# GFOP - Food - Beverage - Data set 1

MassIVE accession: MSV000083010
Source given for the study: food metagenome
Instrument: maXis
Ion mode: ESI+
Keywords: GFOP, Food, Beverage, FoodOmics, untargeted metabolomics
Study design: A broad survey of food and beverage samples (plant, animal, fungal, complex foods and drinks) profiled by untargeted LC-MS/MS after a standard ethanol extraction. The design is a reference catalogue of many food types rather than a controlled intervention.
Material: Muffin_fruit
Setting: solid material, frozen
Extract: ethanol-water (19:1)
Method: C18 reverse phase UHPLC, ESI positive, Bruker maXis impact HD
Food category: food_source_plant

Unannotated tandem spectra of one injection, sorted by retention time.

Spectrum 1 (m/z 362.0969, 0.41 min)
[85.0287,11]
[127.0382,35]
[128.0220,7]
[145.0491,16]
[152.0260,7]
[155.0274,10]
[158.9971,8]
[177.0050,10]
[182.0343,8]
[185.0422,27]
[189.0063,12]
[191.0398,30]
[200.0451,25]
[201.0103,8]
[203.0529,100]
[207.0196,7]
[209.0502,7]
[219.0172,16]
[243.0201,9]
[261.0271,15]
[279.0403,22]
[291.0406,6]

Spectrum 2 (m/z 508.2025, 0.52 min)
[120.0807,80]
[121.0845,5]
[131.0497,3]
[149.0199,2]
[149.0595,8]
[166.0860,100]
[167.0882,10]
[200.0471,3]
[311.0684,2]

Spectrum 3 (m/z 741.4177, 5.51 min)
[211.1432,5]
[227.1197,10]
[228.1214,4]
[231.1709,6]
[255.1139,50]
[256.1131,6]
[283.1078,86]
[284.1088,18]
[380.1595,100]
[381.1638,21]
[382.1602,6]
[465.2559,11]
[493.2451,28]
[494.2454,8]
[606.3298,10]
[607.3306,5]

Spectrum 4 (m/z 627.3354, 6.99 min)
[185.0480,5]
[203.0538,32]
[447.2747,36]
[448.2676,10]
[465.2041,4]
[465.2827,94]
[466.2863,26]
[467.2919,9]
[477.9994,4]
[542.0167,7]
[560.0266,5]
[623.9561,5]
[624.0352,86]
[625.0366,19]
[627.3340,100]

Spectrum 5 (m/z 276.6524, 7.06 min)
[86.0983,10]
[104.1048,36]
[112.9915,20]
[124.9997,12]
[131.0025,23]
[136.9307,14]
[139.0300,14]
[149.0122,17]
[154.9440,24]
[172.9541,16]
[180.9583,28]
[184.0742,100]
[190.9596,12]
[198.9697,12]
[210.9666,18]
[216.9784,46]
[228.9753,29]

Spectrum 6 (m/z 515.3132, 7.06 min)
[86.0970,4]
[104.1069,46]
[146.9821,14]
[184.0735,6]
[198.9669,2]
[216.9802,3]
[240.1017,3]
[313.2739,27]
[314.2770,4]
[449.1966,2]
[459.2483,100]
[460.2524,16]
[467.2104,3]
[478.2647,3]
[478.3293,14]
[479.3323,4]
[485.7733,5]
[486.2803,3]
[515.3124,9]

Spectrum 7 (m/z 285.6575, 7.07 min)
[104.1075,57]
[112.9904,23]
[118.9212,16]
[124.9997,11]
[131.0033,17]
[136.9311,31]
[139.0306,11]
[149.0120,25]
[150.0370,11]
[154.9426,16]
[162.9489,14]
[166.0630,10]
[167.0253,13]
[172.9524,18]
[180.9548,25]
[184.0727,100]
[190.9631,31]
[198.9683,41]
[216.9781,29]
[228.9779,11]

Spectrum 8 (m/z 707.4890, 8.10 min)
[184.0745,3]
[707.4910,100]

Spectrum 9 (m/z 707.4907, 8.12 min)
[184.0699,6]
[291.2310,7]
[365.1017,5]
[707.4938,100]

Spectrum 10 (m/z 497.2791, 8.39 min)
[184.0747,6]
[331.2129,7]
[441.2197,21]
[442.2190,8]
[497.2784,100]

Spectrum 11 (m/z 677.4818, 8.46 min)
[184.0695,7]
[353.2666,5]
[677.4812,100]

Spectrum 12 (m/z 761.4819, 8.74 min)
[164.0075,5]
[184.0745,43]
[339.2885,5]
[621.4912,9]
[622.4931,6]
[623.4976,13]
[624.5224,5]
[625.5225,21]
[719.4611,8]
[761.4811,100]

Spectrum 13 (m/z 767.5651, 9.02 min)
[184.0724,5]
[339.2885,6]
[395.2764,100]
[396.2789,19]
[397.2838,3]
[623.5048,4]
[624.5051,3]
[625.5195,21]
[626.5247,7]

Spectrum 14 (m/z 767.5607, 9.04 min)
[145.0901,3]
[184.0743,23]
[203.1764,4]
[265.2533,5]
[274.0950,3]
[313.2805,4]
[339.2891,15]
[340.2980,3]
[395.2788,100]
[396.2815,24]
[397.2896,3]
[623.4997,7]
[624.4980,4]
[625.5208,57]
[626.4651,3]
[626.5234,31]
[627.5284,6]

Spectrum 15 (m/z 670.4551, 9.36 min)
[667.4102,9]
[670.4540,100]

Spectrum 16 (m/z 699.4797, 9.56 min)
[184.0726,100]
[185.0727,3]
[570.5312,3]
[699.4762,70]

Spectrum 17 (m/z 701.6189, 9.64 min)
[184.0729,100]
[185.0788,5]
[355.3004,6]
[384.3273,42]
[385.3300,17]
[401.3540,24]
[402.3567,6]
[403.3693,2]
[665.5968,15]
[666.6022,5]
[667.6031,2]
[698.4672,5]
[698.9736,5]
[699.4750,10]
[699.9764,5]

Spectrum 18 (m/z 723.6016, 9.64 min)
[184.0738,27]
[361.2723,5]
[595.4624,4]
[721.4902,4]
[723.6008,100]

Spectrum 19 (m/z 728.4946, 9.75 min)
[184.0731,37]
[728.4960,100]

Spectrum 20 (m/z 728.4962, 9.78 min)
[184.0721,23]
[186.1264,2]
[335.2593,2]
[337.1018,5]
[338.1058,2]
[389.2521,2]
[728.4948,100]

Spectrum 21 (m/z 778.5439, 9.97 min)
[95.0848,3]
[133.1000,2]
[135.1172,3]
[147.1161,2]
[175.1499,2]
[184.0733,100]
[185.0756,5]
[261.2218,8]
[263.2353,3]
[335.2573,29]
[336.2612,6]
[337.2738,31]
[338.2780,6]
[339.2839,2]
[597.4871,6]
[598.4897,2]
[615.4957,12]
[616.5008,4]
[759.5412,2]
[778.5383,9]

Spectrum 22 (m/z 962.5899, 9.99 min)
[335.2578,1]
[337.2738,2]
[338.2732,1]
[365.1029,1]
[407.2782,1]
[519.2855,1]
[681.3455,5]
[682.3522,2]
[683.3644,5]
[684.3679,2]
[799.5287,2]
[962.5888,100]

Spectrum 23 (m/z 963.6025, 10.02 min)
[365.1037,2]
[539.3148,2]
[683.3594,2]
[736.5330,2]
[961.5860,45]
[963.6015,100]

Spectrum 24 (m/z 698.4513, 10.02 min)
[184.0739,29]
[233.2304,4]
[238.2534,4]
[250.2531,17]
[262.2531,92]
[263.2564,28]
[264.2643,8]
[272.2604,8]
[280.2608,9]
[337.2776,9]
[442.3131,4]
[504.4735,9]
[516.4730,20]
[517.4864,5]
[518.4954,13]
[519.4757,4]
[534.4897,6]
[622.0223,4]
[675.4453,7]
[675.9695,5]
[696.5425,9]
[698.4511,100]

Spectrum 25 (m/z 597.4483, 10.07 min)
[282.2771,2]
[317.2104,12]
[318.2097,2]
[595.3810,5]
[597.4489,100]

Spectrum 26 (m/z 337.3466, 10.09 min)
[81.0704,22]
[95.0843,35]
[97.1019,31]
[109.1016,38]
[184.0606,26]
[184.0766,32]
[337.3417,100]

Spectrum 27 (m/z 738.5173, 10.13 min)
[95.0828,3]
[107.0854,2]
[121.1008,3]
[123.1192,2]
[147.1123,2]
[184.0710,3]
[260.2370,9]
[261.2202,3]
[263.2365,6]
[304.2651,3]
[306.2791,66]
[307.2848,11]
[335.2603,4]
[337.2753,5]
[597.3773,2]
[597.4882,100]
[598.4907,38]
[599.4934,9]
[600.5037,2]
[601.5223,11]
[602.5269,4]
[735.4723,3]

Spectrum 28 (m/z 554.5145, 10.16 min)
[79.0554,6]
[121.1016,18]
[123.1176,5]
[135.1181,12]
[247.2486,10]
[257.2100,5]
[264.2667,37]
[265.2708,12]
[272.2579,16]
[273.2630,6]
[282.2803,82]
[283.2803,9]
[296.2599,10]
[518.4973,13]
[519.4990,8]
[536.5051,100]
[537.5055,46]
[551.6282,18]
[552.3619,7]
[552.6439,8]
[554.5186,9]

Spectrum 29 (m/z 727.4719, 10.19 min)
[121.1012,3]
[184.0732,17]
[309.2380,4]
[313.2742,6]
[337.2725,10]
[417.2465,2]
[533.3276,2]
[547.4656,5]
[585.5258,2]
[589.5214,5]
[590.5257,3]
[622.0319,3]
[704.4761,5]
[704.9861,3]
[705.4703,4]
[725.4382,3]
[727.4681,100]

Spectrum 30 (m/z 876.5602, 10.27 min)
[152.0690,3]
[184.0695,9]
[188.0895,3]
[220.0384,4]
[239.2379,4]
[304.0774,2]
[573.4888,100]
[574.4877,42]
[575.4857,11]
[792.5262,3]
[793.5090,3]
[873.0609,3]
[874.5878,15]
[876.5705,4]

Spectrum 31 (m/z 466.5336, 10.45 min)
[144.0818,8]
[464.5189,5]
[466.5348,100]

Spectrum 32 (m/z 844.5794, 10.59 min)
[157.1247,1]
[175.1336,1]
[184.0746,4]
[186.1222,2]
[206.1431,1]
[233.1712,1]
[244.1671,1]
[389.2519,1]
[447.2940,2]
[505.3285,1]
[505.3810,1]
[506.3379,1]
[563.3776,1]
[621.4198,1]
[737.5039,1]
[764.5281,1]
[765.0231,1]
[844.5809,100]

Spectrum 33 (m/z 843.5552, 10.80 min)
[87.0448,2]
[99.0797,1]
[177.1189,1]
[200.1183,1]
[337.2857,1]
[341.2023,1]
[359.2058,1]
[417.2402,1]
[475.2840,2]
[533.3317,3]
[575.5015,2]
[591.3641,2]
[592.3658,1]
[649.4173,2]
[679.4618,1]
[707.4527,2]
[765.5081,1]
[820.5526,2]
[821.0532,1]
[841.0652,1]
[841.5731,1]
[843.5560,100]

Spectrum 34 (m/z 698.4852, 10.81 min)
[184.0743,7]
[599.5060,4]
[695.4742,3]
[696.4921,3]
[698.4862,100]

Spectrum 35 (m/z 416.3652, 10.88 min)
[150.0671,19]
[151.0749,100]
[152.0812,15]
[164.0798,3]
[177.0888,5]
[191.1055,17]
[192.1109,3]
[205.1243,3]
[416.3635,33]

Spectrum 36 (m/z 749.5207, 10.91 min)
[184.0727,18]
[265.2716,3]
[521.3770,4]
[746.8415,5]
[747.4833,3]
[747.5434,3]
[747.8599,4]
[749.5214,100]

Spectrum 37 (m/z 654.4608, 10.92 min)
[132.1008,3]
[259.1714,7]
[287.2039,5]
[353.2704,7]
[407.3105,4]
[652.6049,5]
[654.4606,100]

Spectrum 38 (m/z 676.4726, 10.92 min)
[184.0747,36]
[507.4012,12]
[673.5008,22]
[674.5011,11]
[676.4735,100]

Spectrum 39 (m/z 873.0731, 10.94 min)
[87.0428,2]
[99.0794,2]
[188.0890,1]
[200.1218,1]
[220.0343,2]
[417.2491,3]
[418.2498,1]
[475.2870,3]
[476.2873,2]
[533.3340,3]
[575.5057,15]
[591.3735,2]
[601.5145,2]
[649.4142,3]
[707.4574,2]
[765.4980,2]
[766.5006,1]
[823.5359,2]
[849.5674,1]
[850.0711,2]
[870.5949,2]
[873.0786,100]

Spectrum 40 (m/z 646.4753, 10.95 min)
[291.1955,18]
[319.2236,47]
[327.2544,12]
[395.2962,9]
[445.2906,21]
[507.3964,10]
[557.4175,22]
[558.4238,26]
[646.4712,100]

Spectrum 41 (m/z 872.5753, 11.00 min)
[87.0460,2]
[157.1202,2]
[417.2525,2]
[475.2909,2]
[533.3328,3]
[534.3286,1]
[575.5057,7]
[591.3734,2]
[649.4101,2]
[707.4642,2]
[765.4926,1]
[824.5345,1]
[870.5787,1]
[872.5757,100]

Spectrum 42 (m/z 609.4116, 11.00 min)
[310.3088,4]
[313.2722,15]
[314.2787,3]
[447.2919,5]
[575.5087,6]
[606.4741,4]
[607.4914,11]
[607.6694,4]
[609.4105,100]

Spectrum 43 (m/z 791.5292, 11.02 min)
[141.1620,4]
[164.0079,3]
[184.0721,7]
[233.1555,3]
[339.2888,7]
[511.2914,8]
[535.2930,6]
[536.2839,2]
[615.4984,4]
[616.4955,2]
[649.5172,4]
[651.5312,2]
[705.4824,2]
[747.4792,3]
[748.5085,4]
[789.5443,4]
[791.5275,100]

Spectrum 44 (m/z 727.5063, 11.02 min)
[86.0983,3]
[184.0728,38]
[264.2657,5]
[313.2773,17]
[551.5068,4]
[559.4303,4]
[660.5181,3]
[725.5058,3]
[727.5046,100]

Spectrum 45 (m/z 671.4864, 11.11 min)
[109.1024,4]
[184.0720,3]
[273.1857,4]
[291.1979,3]
[317.2082,10]
[318.2089,3]
[319.2213,4]
[355.2846,14]
[383.3120,4]
[443.2765,12]
[444.2790,4]
[555.4119,3]
[583.4343,11]
[585.4367,3]
[668.1095,6]
[668.4432,15]
[668.7833,6]
[669.1225,4]
[669.3316,5]
[669.4482,8]
[669.9232,4]
[671.4862,100]

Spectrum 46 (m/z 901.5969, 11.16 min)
[87.0445,2]
[157.1219,2]
[200.1213,1]
[326.0623,1]
[359.2077,2]
[417.2475,1]
[475.2843,1]
[533.3342,3]
[591.3735,2]
[593.3951,1]
[601.5229,3]
[649.4211,2]
[707.4750,1]
[708.4624,1]
[765.5057,1]
[823.5479,1]
[878.5997,2]
[879.0850,1]
[881.5818,2]
[899.1201,1]
[899.6312,2]
[901.5978,100]

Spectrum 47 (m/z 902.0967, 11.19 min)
[200.1225,2]
[305.9818,2]
[417.2497,2]
[475.2810,2]
[591.3711,2]
[601.5151,4]
[602.5062,2]
[649.4227,2]
[707.4556,2]
[708.4525,2]
[777.5403,2]
[881.5839,2]
[899.6255,2]
[900.1221,3]
[902.0979,100]

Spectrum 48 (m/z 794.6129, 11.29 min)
[141.1602,1]
[184.0727,4]
[299.2287,1]
[484.3131,1]
[794.6123,100]

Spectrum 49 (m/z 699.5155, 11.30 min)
[184.0741,7]
[293.2070,7]
[409.3334,5]
[419.2786,7]
[611.4667,6]
[675.9487,5]
[697.4988,9]
[699.5164,100]

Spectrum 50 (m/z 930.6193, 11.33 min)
[115.0739,2]
[184.0753,2]
[233.1763,1]
[417.2467,2]
[475.2819,2]
[533.3300,3]
[591.3666,1]
[649.4102,1]
[707.4499,3]
[765.5046,2]
[824.4998,1]
[881.6004,2]
[907.6176,1]
[908.1110,1]
[928.1826,1]
[930.6164,100]

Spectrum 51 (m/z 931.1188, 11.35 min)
[475.2838,2]
[533.3300,2]
[590.4767,1]
[591.3772,1]
[625.5208,2]
[649.4072,2]
[707.4504,2]
[765.5024,1]
[823.5455,2]
[928.6371,2]
[929.1415,3]
[931.1189,100]

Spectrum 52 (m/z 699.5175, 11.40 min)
[293.2064,4]
[319.2246,14]
[320.2239,4]
[381.2971,6]
[407.3156,4]
[417.2639,4]
[419.2853,4]
[445.2834,5]
[561.4582,4]
[575.4387,4]
[611.4641,6]
[613.4657,4]
[697.5046,8]
[699.5184,100]

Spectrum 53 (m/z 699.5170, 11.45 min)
[291.1935,8]
[293.2122,6]
[317.2080,9]
[318.2095,4]
[319.2188,7]
[381.3082,3]
[383.3148,6]
[409.3347,6]
[417.2603,6]
[419.2790,4]
[445.2913,4]
[473.3199,4]
[535.4398,14]
[536.4336,3]
[611.4675,4]
[613.4802,6]
[697.4196,4]
[697.4904,6]
[699.5147,100]

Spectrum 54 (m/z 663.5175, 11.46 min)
[265.1755,4]
[279.1929,6]
[293.2063,13]
[369.2962,5]
[405.2636,8]
[419.2802,4]
[478.3206,4]
[535.4301,5]
[573.4523,5]
[574.4451,5]
[660.5248,13]
[661.3672,3]
[661.5024,100]
[663.5166,54]

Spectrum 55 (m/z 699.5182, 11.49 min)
[81.0722,2]
[184.0783,2]
[291.1894,10]
[292.1973,3]
[293.2072,3]
[317.2111,9]
[318.2123,3]
[319.2231,6]
[331.2593,3]
[383.3167,5]
[409.3318,3]
[417.2647,3]
[419.2784,2]
[471.3069,3]
[561.4543,5]
[562.4518,3]
[611.4595,6]
[612.4635,3]
[613.4836,3]
[697.4142,3]
[697.5054,5]
[699.5155,100]

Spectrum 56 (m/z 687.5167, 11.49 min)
[279.1968,5]
[319.2243,6]
[445.2915,5]
[561.4465,8]
[599.4662,6]
[627.4520,5]
[685.4649,7]
[687.5192,100]

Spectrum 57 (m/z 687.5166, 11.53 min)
[287.2045,3]
[319.2221,14]
[320.2304,2]
[369.3016,4]
[383.3207,2]
[445.2933,7]
[446.3000,3]
[495.4387,3]
[517.4214,3]
[599.4579,6]
[600.4665,5]
[601.4921,3]
[621.4699,12]
[622.4777,5]
[627.4702,4]
[685.5360,4]
[687.5163,100]

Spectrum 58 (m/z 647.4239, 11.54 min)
[95.0862,5]
[121.1044,5]
[389.2491,8]
[410.7758,5]
[438.2886,5]
[447.2904,5]
[587.4685,9]
[588.4685,5]
[621.4174,5]
[632.0992,7]
[632.4230,11]
[643.7661,9]
[644.1055,23]
[644.4313,15]
[645.4770,21]
[647.4242,100]

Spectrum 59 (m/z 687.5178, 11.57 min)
[287.2062,5]
[319.2209,14]
[321.2428,6]
[343.2217,7]
[369.3006,13]
[431.2747,7]
[447.2960,6]
[599.4669,8]
[600.4667,5]
[621.4830,8]
[685.4506,8]
[685.5488,10]
[685.9492,6]
[687.5203,100]

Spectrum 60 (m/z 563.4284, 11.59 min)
[285.2054,4]
[299.2246,5]
[300.2255,5]
[313.2302,4]
[369.3009,4]
[391.2802,5]
[453.3966,8]
[454.3963,5]
[475.3768,6]
[515.3239,5]
[561.3234,24]
[561.3976,13]
[563.4288,100]

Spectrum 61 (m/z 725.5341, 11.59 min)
[317.2079,16]
[319.2277,6]
[409.3342,6]
[443.2812,9]
[445.2914,4]
[587.4628,6]
[637.4762,10]
[638.4816,5]
[639.5015,4]
[659.5153,4]
[721.8270,13]
[722.1497,19]
[722.4849,10]
[723.5191,6]
[725.5312,100]

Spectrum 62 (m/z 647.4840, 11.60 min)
[521.4424,9]
[632.7582,8]
[644.1099,28]
[644.4230,8]
[644.7726,7]
[647.4824,100]

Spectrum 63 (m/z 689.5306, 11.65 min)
[319.2250,7]
[369.2968,4]
[600.4773,5]
[601.4880,5]
[686.4365,8]
[687.5162,57]
[689.5320,100]
